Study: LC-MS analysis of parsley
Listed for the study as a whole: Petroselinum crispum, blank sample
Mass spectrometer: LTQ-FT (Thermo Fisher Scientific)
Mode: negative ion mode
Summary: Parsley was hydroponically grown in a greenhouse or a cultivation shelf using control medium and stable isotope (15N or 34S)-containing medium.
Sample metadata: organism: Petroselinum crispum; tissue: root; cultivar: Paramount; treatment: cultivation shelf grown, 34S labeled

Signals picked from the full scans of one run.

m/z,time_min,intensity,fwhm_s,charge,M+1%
1217.469,53.84,1.7e4,15,1,64
479.856,53.84,1.7e4,18,-,-
423.093,53.84,1.5e4,25,-,-
1343.910,53.84,1.5e4,18,-,-
846.076,53.84,1.5e4,18,-,-
1185.533,53.84,1.4e4,16,1,91
1135.534,53.84,1.4e4,13,2,154
530.102,53.84,1.4e4,30,-,-
615.793,53.84,1.3e4,18,-,-
483.073,53.84,1.3e4,18,-,-
966.129,53.84,1.3e4,18,-,-
604.273,53.84,1.2e4,11,2,59
1354.013,53.84,1.2e4,16,-,-
1180.541,53.88,4.5e4,13,1,63
519.214,53.88,3.9e4,18,1,21
562.076,53.88,3.5e4,18,-,-
1153.523,53.88,3.5e4,13,1,58
843.106,53.88,3.4e4,20,-,-
1164.506,53.88,3.4e4,18,-,-
614.743,53.88,3.2e4,18,-,-
750.210,53.88,3.2e4,18,-,-
1491.069,53.88,3.2e4,8,-,-
516.979,53.88,3.0e4,18,-,-
612.652,53.88,2.8e4,18,-,-
1124.129,53.88,2.6e4,18,-,-
1149.045,53.88,2.6e4,8,2,105
1120.632,53.88,2.5e4,18,-,-
1127.648,53.88,2.2e4,16,-,-
675.754,53.88,2.2e4,18,-,-
561.201,53.88,2.1e4,20,-,-
1122.377,53.88,2.0e4,16,-,-
610.575,53.88,2.0e4,18,-,-
481.138,53.88,1.8e4,18,-,-
883.343,53.88,1.8e4,13,2,74
847.071,53.88,1.7e4,18,-,-
1491.735,53.88,1.7e4,8,-,-
1118.890,53.88,1.6e4,15,-,-
673.228,53.88,1.6e4,18,-,-
518.840,53.88,1.6e4,18,2,38
839.178,53.88,1.5e4,18,-,-
613.695,53.88,1.5e4,18,-,-
1125.885,53.88,1.5e4,18,-,-
483.722,53.88,1.3e4,18,-,-
1190.510,53.88,1.3e4,11,2,91
482.104,53.88,1.3e4,18,-,-
671.972,53.88,1.3e4,18,-,-
1151.541,53.88,1.3e4,8,2,112
518.094,53.88,1.2e4,18,-,-
579.230,53.88,1.2e4,18,-,-
581.271,53.91,6.1e4,18,-,-
935.299,53.91,3.5e4,35,1,42
681.298,53.91,1.9e4,11,-,-
1118.480,53.91,1.9e4,18,-,-
614.185,53.91,1.8e4,18,-,-
690.959,53.91,1.7e4,23,-,-
695.292,53.91,1.3e4,18,-,-
961.385,53.95,2.5e4,11,2,105
552.767,53.95,1.6e4,11,-,-
688.183,53.95,1.5e4,16,2,121
707.350,53.99,4.8e4,14,1,43
875.277,53.99,2.9e4,19,1,58
625.214,54.03,1.7e4,17,-,-
555.245,54.11,5.5e4,15,1,29
771.380,54.11,1.5e4,20,-,-
1087.535,54.11,1.5e4,13,-,-
847.282,54.16,1.7e4,20,1,46
699.265,54.16,1.5e4,18,1,36
651.323,54.16,1.4e4,13,1,37
837.261,54.20,4.3e4,15,1,44
181.071,54.24,1.6e4,47,-,-
649.271,54.28,4.5e4,15,1,26
499.219,54.28,3.2e4,15,1,24
663.156,54.28,1.3e4,18,1,35
782.261,54.45,2.2e4,17,1,45
600.276,54.49,1.5e4,15,1,34
861.261,54.53,5.2e4,17,1,44
742.266,54.57,3.3e4,15,1,31
1115.378,54.57,1.3e4,25,1,59
774.292,54.61,2.3e4,15,1,36
865.292,54.65,2.6e4,37,1,53
414.103,54.69,2.7e4,32,1,20
565.172,54.74,2.5e4,17,1,31
582.229,54.74,1.7e4,15,1,29
597.255,54.78,1.9e4,15,1,24
580.407,54.82,3.1e4,12,1,28
816.276,54.86,5.0e4,19,1,36
609.266,54.90,1.7e4,14,1,35
871.302,54.90,1.5e4,32,-,-
522.245,54.94,1.6e4,15,1,33
862.264,54.94,1.4e4,17,-,-
859.319,54.98,2.0e4,17,1,47
564.238,54.98,1.9e4,15,1,28
919.303,55.02,2.3e4,17,1,51
818.292,55.06,2.6e4,37,1,43
772.276,55.06,1.5e4,49,1,36
1003.252,55.10,4.6e4,15,1,54
603.229,55.10,1.6e4,17,1,29
740.270,55.14,1.4e4,12,1,28
467.120,55.18,1.9e4,15,1,27
1203.546,55.18,1.4e4,15,1,54
